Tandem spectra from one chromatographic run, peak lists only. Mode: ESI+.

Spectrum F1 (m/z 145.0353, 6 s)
56.965/41, 71.049/37, 84.960/1000, 85.028/33, 97.008/53, 99.044/125
102.970/290, 120.981/143, 121.966/77, 122.019/605, 127.039/38

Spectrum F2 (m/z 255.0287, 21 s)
84.960/368, 113.964/800, 131.974/375, 140.002/291, 158.013/355, 186.008/364
204.018/1000, 204.932/77, 210.025/89, 213.923/365, 222.028/211, 232.013/294
232.927/90, 250.939/68

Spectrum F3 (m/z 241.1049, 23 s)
51.899/50, 67.051/55, 177.091/66, 181.141/58, 205.125/71, 241.106/1000

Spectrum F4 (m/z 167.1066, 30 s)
84.960/1000, 102.970/273, 120.081/142, 120.981/154, 143.997/66

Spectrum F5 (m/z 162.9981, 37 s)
80.945/142, 84.960/319, 98.955/41, 102.970/92, 116.966/480, 120.981/40
139.982/1000, 140.030/89, 140.982/54

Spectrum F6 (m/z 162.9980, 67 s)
80.945/154, 84.960/342, 98.955/45, 102.970/93, 116.966/501, 117.054/42
120.981/47, 138.985/44, 139.982/1000, 140.030/88, 140.982/47

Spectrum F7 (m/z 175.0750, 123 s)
74.931/197, 92.900/278, 97.008/239, 106.992/298, 125.003/958, 126.955/156
133.927/310, 143.054/222, 144.966/76, 151.938/1000, 151.960/83, 158.003/199
169.948/73, 175.075/142

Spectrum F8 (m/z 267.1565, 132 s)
79.943/52, 211.982/57, 220.905/131, 267.156/1000

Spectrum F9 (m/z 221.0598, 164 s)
56.965/153, 90.977/76, 157.017/104, 175.028/1000, 193.038/406

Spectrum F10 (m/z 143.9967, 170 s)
56.965/113, 70.013/77, 79.018/625, 84.960/1000, 88.023/516, 97.008/47
102.970/260, 120.024/86, 120.981/144, 121.966/45, 122.019/374

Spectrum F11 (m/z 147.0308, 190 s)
56.965/35, 64.928/43, 83.013/38, 84.960/115, 88.953/155, 97.008/134
106.963/39, 118.065/33, 122.020/141, 123.964/295, 124.015/1000, 124.974/31
142.025/122

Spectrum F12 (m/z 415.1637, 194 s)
227.059/255, 245.070/1000, 246.073/42, 263.080/610, 415.164/290

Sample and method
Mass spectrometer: Q Exactive
This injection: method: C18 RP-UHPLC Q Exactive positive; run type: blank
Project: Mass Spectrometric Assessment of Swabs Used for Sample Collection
